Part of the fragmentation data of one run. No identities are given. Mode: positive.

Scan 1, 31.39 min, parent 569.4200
mz: [288.256, 311.259, 401.181, 439.530, 509.269, 512.261, 513.346, 533.462, 551.457, 552.316]
relInt: [100, 7, 4, 5, 5, 4, 24, 8, 31, 8]

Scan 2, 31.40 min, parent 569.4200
mz: [288.338, 289.214, 425.250, 428.846, 437.411, 484.232, 513.382, 525.279, 551.518, 552.555]
relInt: [100, 8, 9, 22, 9, 6, 45, 12, 36, 16]

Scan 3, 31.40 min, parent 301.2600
mz: [161.120, 170.125, 301.256]
relInt: [2, 2, 100]

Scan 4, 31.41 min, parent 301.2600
mz: [189.231, 191.171, 240.246, 265.232, 266.327, 283.234]
relInt: [22, 16, 100, 47, 29, 58]

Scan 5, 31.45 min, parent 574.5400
mz: [293.267, 302.272, 433.904, 434.405, 442.910]
relInt: [55, 23, 100, 7, 15]

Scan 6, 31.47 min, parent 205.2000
mz: [95.129, 107.114, 109.087, 121.075, 123.105, 135.085, 149.087, 163.122, 177.142]
relInt: [15, 30, 27, 68, 31, 100, 97, 34, 7]

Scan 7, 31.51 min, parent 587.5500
mz: [306.236, 438.902, 446.230, 447.121, 530.699, 531.552, 533.790, 551.767, 569.307, 570.378]
relInt: [24, 10, 100, 38, 14, 29, 11, 17, 60, 38]

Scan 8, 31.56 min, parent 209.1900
mz: [95.127, 97.066, 109.119, 111.106, 121.114, 125.149, 135.090, 139.112, 149.117, 191.230]
relInt: [10, 6, 9, 10, 7, 5, 14, 3, 6, 100]

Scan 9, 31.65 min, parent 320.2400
mz: [136.165, 172.224, 220.252, 263.179, 264.197, 278.130, 299.187, 302.268, 311.345, 318.351]
relInt: [9, 10, 8, 18, 53, 11, 8, 100, 8, 20]

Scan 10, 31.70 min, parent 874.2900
mz: [573.640, 575.616, 577.701, 592.433, 601.567, 602.607, 603.664, 855.567, 856.732, 857.907]
relInt: [25, 100, 60, 52, 72, 28, 68, 36, 78, 62]

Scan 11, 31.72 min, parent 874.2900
mz: [575.540, 576.582, 577.683, 592.565, 601.605, 603.656, 733.751, 838.682, 856.578, 857.956]
relInt: [100, 22, 54, 25, 50, 54, 20, 19, 97, 52]

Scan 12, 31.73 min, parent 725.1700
mz: [362.369, 364.326, 365.311, 444.360, 468.256, 469.295, 583.753, 584.707, 666.554, 707.639]
relInt: [23, 100, 33, 44, 57, 16, 70, 97, 48, 37]

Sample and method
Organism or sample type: Mus musculus
Acquired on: LTQ Orbitrap Velos
Preparation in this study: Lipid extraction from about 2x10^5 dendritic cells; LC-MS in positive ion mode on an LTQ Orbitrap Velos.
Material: dendritic cells
Method: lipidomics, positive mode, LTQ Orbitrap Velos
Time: 8 h
Treatment: mock inoculum
Title: Mouse dendritic cell lipidome response to wild-type West Nile virus (WNV-NY)
Repository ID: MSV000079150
